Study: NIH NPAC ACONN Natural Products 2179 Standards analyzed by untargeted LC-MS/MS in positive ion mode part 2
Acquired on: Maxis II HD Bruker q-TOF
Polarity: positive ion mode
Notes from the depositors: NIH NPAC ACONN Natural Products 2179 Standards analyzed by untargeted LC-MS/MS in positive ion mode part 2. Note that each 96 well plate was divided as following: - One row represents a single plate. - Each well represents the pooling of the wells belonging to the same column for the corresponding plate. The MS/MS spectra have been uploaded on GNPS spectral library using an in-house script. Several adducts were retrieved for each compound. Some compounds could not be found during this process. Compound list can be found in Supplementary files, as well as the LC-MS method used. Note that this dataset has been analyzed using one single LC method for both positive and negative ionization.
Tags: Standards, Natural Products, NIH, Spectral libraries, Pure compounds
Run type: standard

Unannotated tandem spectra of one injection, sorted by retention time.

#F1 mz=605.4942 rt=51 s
[
170.958 Th, 999
545.490 Th, 813
152.947 Th, 496
188.966 Th, 310
575.492 Th, 166
545.984 Th, 159
546.491 Th, 152
155.934 Th, 129
536.484 Th, 128
168.962 Th, 106
247.934 Th, 102
565.964 Th, 100
566.483 Th, 81
137.926 Th, 81
321.929 Th, 81
173.943 Th, 76
120.941 Th, 68
172.951 Th, 67
144.990 Th, 65
527.490 Th, 62
544.487 Th, 61
453.951 Th, 54
185.953 Th, 49
150.955 Th, 49
246.921 Th, 49
575.987 Th, 48
543.964 Th, 44
153.941 Th, 41
]

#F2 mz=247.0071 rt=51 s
[
159.007 Th, 999
187.003 Th, 785
171.905 Th, 444
186.928 Th, 421
168.993 Th, 419
143.013 Th, 418
143.984 Th, 377
168.920 Th, 348
140.996 Th, 228
90.903 Th, 168
153.893 Th, 100
171.981 Th, 83
125.000 Th, 77
97.010 Th, 67
127.988 Th, 65
108.915 Th, 56
109.978 Th, 54
125.972 Th, 46
160.008 Th, 45
99.006 Th, 45
166.996 Th, 41
204.943 Th, 41
]

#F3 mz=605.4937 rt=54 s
[
170.958 Th, 999
545.487 Th, 931
152.948 Th, 494
188.968 Th, 253
575.486 Th, 205
545.984 Th, 198
155.934 Th, 190
536.487 Th, 113
137.923 Th, 103
171.960 Th, 100
123.991 Th, 97
150.953 Th, 95
247.934 Th, 93
544.497 Th, 78
546.486 Th, 65
565.969 Th, 64
248.916 Th, 59
575.994 Th, 57
433.943 Th, 56
527.485 Th, 55
168.960 Th, 54
489.478 Th, 53
566.484 Th, 52
321.929 Th, 50
173.951 Th, 49
576.486 Th, 47
566.986 Th, 45
546.984 Th, 44
]

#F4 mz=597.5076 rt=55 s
[
528.495 Th, 999
519.494 Th, 718
451.494 Th, 397
519.990 Th, 284
170.955 Th, 216
528.994 Th, 203
537.500 Th, 195
498.495 Th, 181
152.950 Th, 177
76.971 Th, 117
507.499 Th, 112
172.993 Th, 110
521.001 Th, 105
171.962 Th, 97
175.986 Th, 90
168.981 Th, 87
565.966 Th, 87
250.906 Th, 84
249.002 Th, 82
489.490 Th, 80
154.985 Th, 79
266.929 Th, 79
321.930 Th, 73
136.975 Th, 73
404.487 Th, 68
519.737 Th, 67
155.937 Th, 65
247.941 Th, 65
]

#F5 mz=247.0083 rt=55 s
[
159.007 Th, 999
187.002 Th, 765
186.930 Th, 563
143.013 Th, 470
168.991 Th, 435
171.905 Th, 359
140.997 Th, 313
143.986 Th, 280
125.002 Th, 247
168.916 Th, 220
153.894 Th, 164
90.905 Th, 160
109.977 Th, 119
108.915 Th, 89
189.916 Th, 88
204.938 Th, 84
171.982 Th, 82
154.892 Th, 59
99.003 Th, 54
135.046 Th, 41
]

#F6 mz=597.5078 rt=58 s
[
528.499 Th, 999
537.508 Th, 171
519.488 Th, 125
247.932 Th, 102
528.997 Th, 101
172.997 Th, 79
451.488 Th, 79
545.962 Th, 71
565.960 Th, 71
152.943 Th, 62
136.975 Th, 54
442.489 Th, 51
333.829 Th, 50
185.945 Th, 47
498.497 Th, 45
170.974 Th, 45
188.975 Th, 44
520.001 Th, 44
291.935 Th, 44
453.947 Th, 43
398.805 Th, 42
428.525 Th, 40
330.961 Th, 40
]

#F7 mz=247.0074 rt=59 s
[
159.007 Th, 999
187.003 Th, 568
143.012 Th, 395
186.928 Th, 340
125.001 Th, 266
143.984 Th, 239
168.993 Th, 232
171.905 Th, 226
140.997 Th, 200
168.917 Th, 172
153.894 Th, 157
189.915 Th, 120
90.903 Th, 87
125.975 Th, 82
126.925 Th, 59
127.989 Th, 56
97.004 Th, 46
]

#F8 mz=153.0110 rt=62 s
[
97.008 Th, 999
104.994 Th, 298
78.997 Th, 280
123.010 Th, 182
101.014 Th, 124
118.018 Th, 108
90.979 Th, 99
110.019 Th, 98
140.982 Th, 92
138.997 Th, 85
108.989 Th, 76
90.950 Th, 67
111.021 Th, 56
88.987 Th, 55
106.975 Th, 52
126.997 Th, 52
77.037 Th, 49
95.008 Th, 43
92.008 Th, 43
114.007 Th, 42
]

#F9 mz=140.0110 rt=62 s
[
99.005 Th, 999
97.006 Th, 863
88.991 Th, 252
117.017 Th, 230
106.012 Th, 182
90.984 Th, 179
80.993 Th, 175
78.996 Th, 173
127.954 Th, 173
125.969 Th, 167
108.991 Th, 140
108.973 Th, 137
106.996 Th, 132
118.011 Th, 127
118.993 Th, 116
78.956 Th, 113
88.974 Th, 112
110.009 Th, 111
124.998 Th, 105
119.015 Th, 91
124.969 Th, 66
]

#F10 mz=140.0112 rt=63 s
[
99.004 Th, 999
78.996 Th, 621
97.008 Th, 585
124.965 Th, 224
100.985 Th, 199
119.017 Th, 162
79.022 Th, 156
125.977 Th, 155
88.991 Th, 152
117.013 Th, 150
116.965 Th, 109
90.980 Th, 100
110.008 Th, 100
109.011 Th, 99
118.995 Th, 95
93.985 Th, 91
125.955 Th, 83
90.946 Th, 79
115.018 Th, 77
140.013 Th, 77
110.985 Th, 65
78.952 Th, 60
]

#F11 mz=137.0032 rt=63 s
[
95.009 Th, 999
86.992 Th, 856
96.000 Th, 736
86.003 Th, 569
116.007 Th, 525
104.014 Th, 505
77.992 Th, 303
125.012 Th, 237
97.996 Th, 164
126.002 Th, 98
96.027 Th, 96
74.011 Th, 83
103.005 Th, 80
97.008 Th, 74
95.116 Th, 72
121.988 Th, 68
71.007 Th, 68
87.929 Th, 63
102.972 Th, 56
100.001 Th, 49
88.970 Th, 46
]

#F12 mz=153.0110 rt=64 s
[
97.008 Th, 999
78.996 Th, 394
140.981 Th, 320
101.013 Th, 263
110.020 Th, 223
141.018 Th, 191
100.997 Th, 140
123.007 Th, 132
118.018 Th, 128
79.018 Th, 113
104.996 Th, 104
141.982 Th, 95
139.000 Th, 84
74.934 Th, 64
90.942 Th, 50
142.024 Th, 50
102.910 Th, 47
143.005 Th, 46
90.977 Th, 46
]

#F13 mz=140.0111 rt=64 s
[
97.007 Th, 999
124.966 Th, 408
78.998 Th, 407
99.003 Th, 318
120.976 Th, 229
81.009 Th, 201
118.019 Th, 201
110.986 Th, 183
80.973 Th, 169
127.953 Th, 159
119.014 Th, 157
108.974 Th, 149
104.958 Th, 147
80.992 Th, 140
126.975 Th, 138
96.969 Th, 117
91.952 Th, 112
118.995 Th, 99
125.954 Th, 99
126.958 Th, 98
127.973 Th, 92
]

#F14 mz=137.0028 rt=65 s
[
95.011 Th, 999
96.000 Th, 664
86.002 Th, 348
77.987 Th, 339
125.014 Th, 334
86.991 Th, 324
116.005 Th, 253
104.016 Th, 220
97.005 Th, 153
78.989 Th, 118
77.960 Th, 84
78.078 Th, 81
88.002 Th, 70
76.996 Th, 58
80.014 Th, 57
108.014 Th, 55
78.006 Th, 54
96.111 Th, 52
90.948 Th, 48
102.950 Th, 46
]

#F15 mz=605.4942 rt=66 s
[
170.958 Th, 999
545.489 Th, 959
152.948 Th, 489
575.488 Th, 288
545.988 Th, 224
155.933 Th, 214
188.969 Th, 204
168.963 Th, 144
247.937 Th, 105
566.488 Th, 98
565.959 Th, 89
173.945 Th, 84
137.926 Th, 76
546.489 Th, 71
575.986 Th, 59
536.486 Th, 58
150.954 Th, 56
566.986 Th, 51
536.712 Th, 47
321.926 Th, 47
576.484 Th, 46
114.988 Th, 45
135.928 Th, 45
546.990 Th, 41
]

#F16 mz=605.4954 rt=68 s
[
170.958 Th, 999
545.488 Th, 984
152.946 Th, 674
545.991 Th, 301
155.935 Th, 246
137.924 Th, 181
546.489 Th, 177
188.970 Th, 129
173.948 Th, 128
321.927 Th, 127
171.960 Th, 114
153.952 Th, 108
566.487 Th, 95
565.965 Th, 84
150.955 Th, 75
247.934 Th, 74
123.992 Th, 69
154.942 Th, 66
172.955 Th, 66
453.952 Th, 65
575.495 Th, 62
168.961 Th, 60
536.485 Th, 55
175.986 Th, 45
95.009 Th, 43
]

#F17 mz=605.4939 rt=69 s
[
170.959 Th, 999
545.487 Th, 982
152.948 Th, 528
575.494 Th, 303
155.934 Th, 224
565.961 Th, 191
545.984 Th, 169
173.945 Th, 154
546.486 Th, 142
188.967 Th, 137
168.958 Th, 101
247.928 Th, 98
546.984 Th, 90
544.486 Th, 84
150.953 Th, 83
137.921 Th, 68
566.481 Th, 65
95.008 Th, 57
154.939 Th, 56
566.952 Th, 56
453.946 Th, 55
536.477 Th, 51
172.954 Th, 51
536.995 Th, 50
319.941 Th, 50
489.483 Th, 50
265.942 Th, 49
321.928 Th, 46
]

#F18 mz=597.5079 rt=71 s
[
528.498 Th, 999
519.497 Th, 392
545.982 Th, 192
528.995 Th, 187
507.506 Th, 175
154.986 Th, 143
529.501 Th, 139
442.493 Th, 125
451.508 Th, 124
395.473 Th, 113
321.926 Th, 105
498.499 Th, 105
565.975 Th, 103
453.943 Th, 91
170.956 Th, 87
172.998 Th, 84
519.979 Th, 77
545.920 Th, 71
433.943 Th, 70
455.402 Th, 69
507.997 Th, 68
454.943 Th, 67
566.993 Th, 67
489.473 Th, 66
247.937 Th, 62
449.170 Th, 55
545.485 Th, 55
455.935 Th, 53
]

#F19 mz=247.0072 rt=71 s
[
159.007 Th, 999
187.003 Th, 581
143.012 Th, 468
186.928 Th, 452
168.918 Th, 327
143.984 Th, 299
168.992 Th, 272
171.906 Th, 229
153.895 Th, 201
140.998 Th, 177
125.002 Th, 145
125.971 Th, 101
126.925 Th, 89
189.915 Th, 83
108.915 Th, 71
90.905 Th, 65
127.989 Th, 50
109.978 Th, 42
]

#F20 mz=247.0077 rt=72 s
[
159.008 Th, 999
186.928 Th, 574
187.003 Th, 486
143.013 Th, 428
143.984 Th, 288
171.906 Th, 279
125.002 Th, 275
168.992 Th, 254
189.914 Th, 189
140.998 Th, 140
90.903 Th, 118
168.921 Th, 112
126.926 Th, 107
125.976 Th, 88
204.939 Th, 83
153.894 Th, 83
97.006 Th, 68
171.981 Th, 60
171.880 Th, 49
109.978 Th, 49
127.989 Th, 42
157.009 Th, 42
99.002 Th, 41
]

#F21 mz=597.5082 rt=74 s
[
528.497 Th, 999
519.493 Th, 333
537.502 Th, 252
498.494 Th, 103
154.989 Th, 98
247.935 Th, 94
170.968 Th, 92
136.977 Th, 71
528.993 Th, 64
172.986 Th, 62
321.936 Th, 51
341.937 Th, 50
545.490 Th, 49
433.462 Th, 49
565.965 Th, 46
451.491 Th, 44
95.009 Th, 41
453.929 Th, 40
507.507 Th, 40
]

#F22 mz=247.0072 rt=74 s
[
159.008 Th, 999
187.003 Th, 750
186.929 Th, 457
171.905 Th, 444
143.983 Th, 421
168.992 Th, 319
143.013 Th, 304
153.894 Th, 269
140.997 Th, 210
125.974 Th, 195
90.902 Th, 126
125.001 Th, 126
168.919 Th, 117
189.913 Th, 90
204.940 Th, 89
99.003 Th, 62
177.014 Th, 55
144.022 Th, 51
161.011 Th, 47
166.997 Th, 47
108.915 Th, 41
]

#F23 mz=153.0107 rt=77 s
[
97.008 Th, 999
123.009 Th, 359
141.018 Th, 284
110.020 Th, 235
140.981 Th, 235
118.015 Th, 217
101.012 Th, 164
78.996 Th, 160
141.984 Th, 141
122.971 Th, 94
88.991 Th, 79
109.013 Th, 76
142.995 Th, 67
104.997 Th, 63
114.005 Th, 54
132.018 Th, 52
72.937 Th, 50
90.980 Th, 46
115.014 Th, 44
126.997 Th, 44
140.004 Th, 44
]

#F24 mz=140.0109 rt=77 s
[
78.998 Th, 999
99.005 Th, 923
97.007 Th, 748
125.004 Th, 358
124.967 Th, 274
125.974 Th, 189
89.996 Th, 158
80.993 Th, 134
110.004 Th, 130
115.012 Th, 123
88.992 Th, 96
76.953 Th, 89
116.964 Th, 88
78.957 Th, 84
133.001 Th, 72
]

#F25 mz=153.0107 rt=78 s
[
97.007 Th, 999
78.996 Th, 544
140.979 Th, 436
110.020 Th, 362
118.017 Th, 357
123.010 Th, 214
104.995 Th, 213
141.016 Th, 167
101.015 Th, 160
123.977 Th, 132
108.988 Th, 120
141.990 Th, 112
90.978 Th, 102
122.972 Th, 96
102.009 Th, 78
109.018 Th, 76
83.991 Th, 60
90.949 Th, 57
72.936 Th, 55
140.003 Th, 51
101.106 Th, 50
139.011 Th, 50
70.957 Th, 49
125.003 Th, 45
128.946 Th, 45
148.974 Th, 42
102.929 Th, 41
]

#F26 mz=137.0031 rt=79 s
[
95.999 Th, 999
95.010 Th, 783
86.992 Th, 692
86.003 Th, 308
77.988 Th, 268
104.013 Th, 158
116.006 Th, 126
97.007 Th, 122
84.077 Th, 60
108.008 Th, 48
102.953 Th, 45
118.991 Th, 40
]

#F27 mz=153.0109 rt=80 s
[
97.008 Th, 999
140.980 Th, 243
141.016 Th, 231
123.005 Th, 224
78.997 Th, 219
118.017 Th, 201
139.000 Th, 180
101.014 Th, 135
104.994 Th, 112
104.956 Th, 92
122.969 Th, 70
114.003 Th, 67
124.946 Th, 66
79.020 Th, 63
106.980 Th, 61
109.012 Th, 54
91.949 Th, 52
131.013 Th, 50
90.969 Th, 49
141.984 Th, 43
132.016 Th, 41
]

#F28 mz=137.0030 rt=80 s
[
95.010 Th, 999
95.999 Th, 812
86.990 Th, 789
104.015 Th, 688
116.007 Th, 459
86.002 Th, 393
71.081 Th, 151
77.985 Th, 109
125.010 Th, 98
108.008 Th, 77
74.969 Th, 76
122.968 Th, 70
101.995 Th, 68
102.952 Th, 62
71.927 Th, 55
79.025 Th, 53
134.984 Th, 52
]

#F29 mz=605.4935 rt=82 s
[
170.958 Th, 999
545.488 Th, 970
152.947 Th, 572
545.989 Th, 272
575.493 Th, 265
155.935 Th, 263
137.924 Th, 191
188.971 Th, 164
173.945 Th, 119
546.486 Th, 115
536.491 Th, 106
565.960 Th, 98
321.925 Th, 94
150.955 Th, 89
453.954 Th, 88
247.930 Th, 85
256.970 Th, 68
168.962 Th, 66
171.959 Th, 64
566.956 Th, 63
244.932 Th, 60
153.948 Th, 59
95.010 Th, 57
154.943 Th, 53
185.955 Th, 52
489.481 Th, 52
566.485 Th, 51
319.931 Th, 50
]

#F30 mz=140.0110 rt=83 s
[
99.001 Th, 999
97.009 Th, 885
78.995 Th, 673
123.979 Th, 476
117.012 Th, 417
119.001 Th, 333
95.997 Th, 312
120.990 Th, 307
120.012 Th, 290
126.011 Th, 281
92.988 Th, 275
79.020 Th, 270
110.009 Th, 265
88.008 Th, 246
97.996 Th, 233
122.930 Th, 233
122.967 Th, 217
109.004 Th, 211
80.991 Th, 200
124.964 Th, 179
134.950 Th, 164
125.001 Th, 132
]

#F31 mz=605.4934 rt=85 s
[
170.959 Th, 999
545.489 Th, 713
152.948 Th, 305
545.987 Th, 200
155.935 Th, 199
247.936 Th, 190
188.968 Th, 173
172.956 Th, 106
137.925 Th, 101
536.480 Th, 90
566.484 Th, 89
321.927 Th, 74
546.494 Th, 72
185.952 Th, 71
576.489 Th, 61
575.482 Th, 61
565.967 Th, 60
566.952 Th, 54
173.943 Th, 54
250.908 Th, 53
453.952 Th, 47
339.936 Th, 44
339.952 Th, 40
]

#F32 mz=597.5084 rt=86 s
[
528.495 Th, 999
528.996 Th, 267
154.985 Th, 255
172.997 Th, 206
519.496 Th, 193
537.493 Th, 176
507.508 Th, 149
529.496 Th, 143
498.497 Th, 118
170.961 Th, 117
489.499 Th, 99
442.502 Th, 93
95.012 Th, 89
460.501 Th, 81
395.483 Th, 72
566.964 Th, 72
520.004 Th, 64
472.467 Th, 64
453.939 Th, 61
152.952 Th, 60
560.642 Th, 59
565.969 Th, 56
451.999 Th, 56
287.114 Th, 52
433.956 Th, 51
244.096 Th, 51
461.993 Th, 48
519.428 Th, 46
]

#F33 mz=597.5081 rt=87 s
[
528.496 Th, 999
519.494 Th, 300
537.498 Th, 226
528.991 Th, 219
545.478 Th, 95
395.483 Th, 84
248.924 Th, 80
442.488 Th, 68
507.501 Th, 64
538.010 Th, 63
451.493 Th, 62
172.999 Th, 61
565.969 Th, 60
472.488 Th, 58
136.973 Th, 58
523.973 Th, 52
498.516 Th, 51
519.692 Th, 49
539.522 Th, 48
342.895 Th, 43
153.993 Th, 42
390.006 Th, 42
]

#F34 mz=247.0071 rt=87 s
[
159.009 Th, 999
187.002 Th, 769
186.929 Th, 612
143.012 Th, 576
168.992 Th, 517
143.984 Th, 416
171.904 Th, 380
125.003 Th, 355
153.894 Th, 351
140.998 Th, 212
168.919 Th, 150
161.993 Th, 126
90.902 Th, 102
189.921 Th, 93
204.940 Th, 91
98.996 Th, 76
126.927 Th, 69
123.003 Th, 62
168.883 Th, 53
109.979 Th, 52
160.014 Th, 50
97.001 Th, 49
80.992 Th, 45
]

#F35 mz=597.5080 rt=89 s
[
528.495 Th, 999
519.496 Th, 380
528.997 Th, 220
545.486 Th, 132
442.488 Th, 104
170.959 Th, 99
519.986 Th, 87
452.013 Th, 84
545.962 Th, 84
451.490 Th, 71
136.972 Th, 70
537.506 Th, 65
155.937 Th, 60
154.986 Th, 59
565.966 Th, 56
249.004 Th, 50
152.947 Th, 46
360.070 Th, 44
546.493 Th, 43
247.930 Th, 41
172.996 Th, 41
]

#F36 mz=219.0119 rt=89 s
[
159.008 Th, 999
143.983 Th, 308
140.998 Th, 126
97.008 Th, 104
125.975 Th, 90
219.011 Th, 59
158.956 Th, 57
141.991 Th, 53
168.966 Th, 48
157.011 Th, 48
200.996 Th, 48
122.984 Th, 46
]

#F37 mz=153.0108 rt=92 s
[
97.009 Th, 999
78.995 Th, 427
110.020 Th, 239
141.017 Th, 182
123.009 Th, 131
141.988 Th, 128
140.981 Th, 119
139.001 Th, 100
104.998 Th, 88
90.979 Th, 87
118.017 Th, 80
88.992 Th, 62
99.994 Th, 60
101.016 Th, 48
114.005 Th, 45
79.019 Th, 43
90.947 Th, 42
91.951 Th, 40
]

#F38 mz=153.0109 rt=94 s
[
97.009 Th, 999
123.008 Th, 435
78.996 Th, 320
101.006 Th, 234
141.987 Th, 229
110.019 Th, 215
140.979 Th, 171
105.000 Th, 169
138.997 Th, 131
106.996 Th, 106
74.932 Th, 94
88.994 Th, 90
120.996 Th, 90
106.977 Th, 86
132.014 Th, 84
117.002 Th, 84
141.017 Th, 81
111.020 Th, 67
89.900 Th, 54
106.047 Th, 53
72.937 Th, 52
92.009 Th, 48
126.980 Th, 47
143.970 Th, 45
124.988 Th, 44
150.967 Th, 41
90.947 Th, 40
]

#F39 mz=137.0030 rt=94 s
[
95.009 Th, 999
95.999 Th, 665
86.992 Th, 660
77.988 Th, 360
86.003 Th, 203
104.016 Th, 181
96.999 Th, 102
116.006 Th, 99
87.997 Th, 89
102.952 Th, 58
103.996 Th, 57
78.992 Th, 54
76.995 Th, 50
87.925 Th, 48
80.011 Th, 48
94.978 Th, 45
]

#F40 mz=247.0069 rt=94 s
[
159.007 Th, 999
186.929 Th, 795
187.002 Th, 760
171.907 Th, 468
143.014 Th, 437
168.918 Th, 434
168.994 Th, 414
143.983 Th, 332
153.894 Th, 239
125.002 Th, 194
189.915 Th, 192
140.998 Th, 188
99.004 Th, 112
108.913 Th, 109
90.898 Th, 78
204.939 Th, 76
125.973 Th, 76
158.021 Th, 76
187.931 Th, 70
173.899 Th, 55
171.977 Th, 54
160.001 Th, 46
109.975 Th, 44
143.041 Th, 40
]

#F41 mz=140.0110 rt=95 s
[
97.008 Th, 999
78.995 Th, 657
98.999 Th, 601
110.007 Th, 339
124.963 Th, 280
96.985 Th, 207
117.014 Th, 200
119.015 Th, 197
115.018 Th, 186
88.996 Th, 157
127.986 Th, 133
96.970 Th, 132
122.986 Th, 123
98.000 Th, 117
124.993 Th, 59
]

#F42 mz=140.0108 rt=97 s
[
99.004 Th, 999
97.009 Th, 866
78.995 Th, 543
124.967 Th, 533
109.013 Th, 423
127.951 Th, 324
80.991 Th, 224
106.957 Th, 216
86.993 Th, 194
95.964 Th, 173
111.021 Th, 142
88.991 Th, 132
125.002 Th, 124
92.973 Th, 122
109.935 Th, 115
117.011 Th, 102
107.945 Th, 78
126.980 Th, 73
]

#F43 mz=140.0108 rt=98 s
[
97.008 Th, 999
99.002 Th, 328
108.992 Th, 318
109.977 Th, 286
78.997 Th, 213
98.984 Th, 199
126.012 Th, 167
79.020 Th, 153
127.954 Th, 147
90.986 Th, 139
122.973 Th, 126
104.956 Th, 124
104.976 Th, 118
89.985 Th, 117
124.963 Th, 113
124.980 Th, 113
88.990 Th, 93
125.973 Th, 90
115.017 Th, 85
127.985 Th, 76
80.989 Th, 53
]

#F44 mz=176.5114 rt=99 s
[
95.009 Th, 999
104.014 Th, 459
86.003 Th, 289
116.006 Th, 216
96.002 Th, 159
146.008 Th, 136
125.012 Th, 102
86.994 Th, 101
76.997 Th, 58
]

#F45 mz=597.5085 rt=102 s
[
528.498 Th, 999
519.491 Th, 340
451.490 Th, 282
529.501 Th, 251
154.986 Th, 164
565.979 Th, 161
529.000 Th, 135
136.975 Th, 135
498.509 Th, 106
519.981 Th, 87
545.958 Th, 87
342.935 Th, 77
507.511 Th, 71
442.489 Th, 69
472.993 Th, 63
256.967 Th, 62
451.980 Th, 61
95.010 Th, 51
433.946 Th, 49
247.928 Th, 49
538.503 Th, 48
156.982 Th, 46
453.935 Th, 45
234.986 Th, 43
454.939 Th, 42
529.251 Th, 42
442.981 Th, 41
417.099 Th, 41
]

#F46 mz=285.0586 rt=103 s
[
98.975 Th, 999
116.986 Th, 864
195.002 Th, 585
176.989 Th, 550
121.065 Th, 401
131.049 Th, 363
105.046 Th, 331
134.997 Th, 279
149.060 Th, 259
159.045 Th, 253
79.020 Th, 247
91.055 Th, 243
103.054 Th, 237
269.034 Th, 212
207.031 Th, 197
147.042 Th, 179
177.056 Th, 176
213.013 Th, 158
153.002 Th, 143
119.052 Th, 141
251.026 Th, 134
225.049 Th, 134
105.070 Th, 131
223.028 Th, 128
159.005 Th, 118
77.040 Th, 104
213.043 Th, 102
237.011 Th, 89
]

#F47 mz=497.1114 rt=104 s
[
159.008 Th, 999
238.998 Th, 451
317.044 Th, 339
335.052 Th, 313
285.038 Th, 270
289.048 Th, 260
273.054 Th, 252
239.030 Th, 214
263.066 Th, 167
213.053 Th, 133
211.004 Th, 125
195.007 Th, 119
140.998 Th, 100
283.046 Th, 100
187.002 Th, 91
211.036 Th, 89
183.008 Th, 83
79.020 Th, 80
291.064 Th, 80
197.022 Th, 77
201.020 Th, 70
231.061 Th, 62
299.031 Th, 60
399.087 Th, 58
240.036 Th, 57
257.042 Th, 54
182.008 Th, 51
209.025 Th, 51
]

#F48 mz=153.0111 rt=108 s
[
97.007 Th, 999
78.997 Th, 536
141.017 Th, 472
109.012 Th, 250
110.020 Th, 194
101.016 Th, 179
104.994 Th, 166
90.980 Th, 160
140.981 Th, 155
79.021 Th, 116
124.992 Th, 111
122.971 Th, 106
125.002 Th, 95
118.019 Th, 92
123.009 Th, 89
141.991 Th, 85
106.975 Th, 84
150.961 Th, 81
108.992 Th, 69
88.996 Th, 59
101.125 Th, 56
100.943 Th, 52
70.982 Th, 50
142.991 Th, 46
105.969 Th, 43
139.011 Th, 43
115.017 Th, 42
92.007 Th, 41
]

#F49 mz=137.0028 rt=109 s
[
86.991 Th, 999
95.008 Th, 529
86.003 Th, 500
77.988 Th, 301
104.014 Th, 244
96.001 Th, 156
125.009 Th, 153
116.004 Th, 135
77.969 Th, 116
96.997 Th, 101
87.997 Th, 94
108.013 Th, 92
87.036 Th, 74
97.018 Th, 70
87.924 Th, 69
103.988 Th, 54
107.004 Th, 51
97.995 Th, 50
102.953 Th, 50
76.998 Th, 46
107.992 Th, 41
96.028 Th, 41
]

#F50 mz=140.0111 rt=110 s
[
99.003 Th, 999
97.008 Th, 763
124.968 Th, 288
80.990 Th, 223
101.992 Th, 216
110.008 Th, 196
78.995 Th, 170
125.983 Th, 165
98.001 Th, 154
106.958 Th, 126
124.988 Th, 124
119.015 Th, 121
122.952 Th, 120
105.997 Th, 114
127.991 Th, 107
109.977 Th, 104
111.959 Th, 88
88.994 Th, 87
132.000 Th, 82
79.020 Th, 73
90.985 Th, 71
78.011 Th, 63
101.958 Th, 57
]

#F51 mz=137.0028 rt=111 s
[
95.009 Th, 999
86.003 Th, 453
104.015 Th, 403
86.991 Th, 355
95.999 Th, 310
116.005 Th, 166
77.983 Th, 91
96.999 Th, 73
125.013 Th, 63
108.011 Th, 60
99.004 Th, 53
95.946 Th, 48
113.018 Th, 44
]
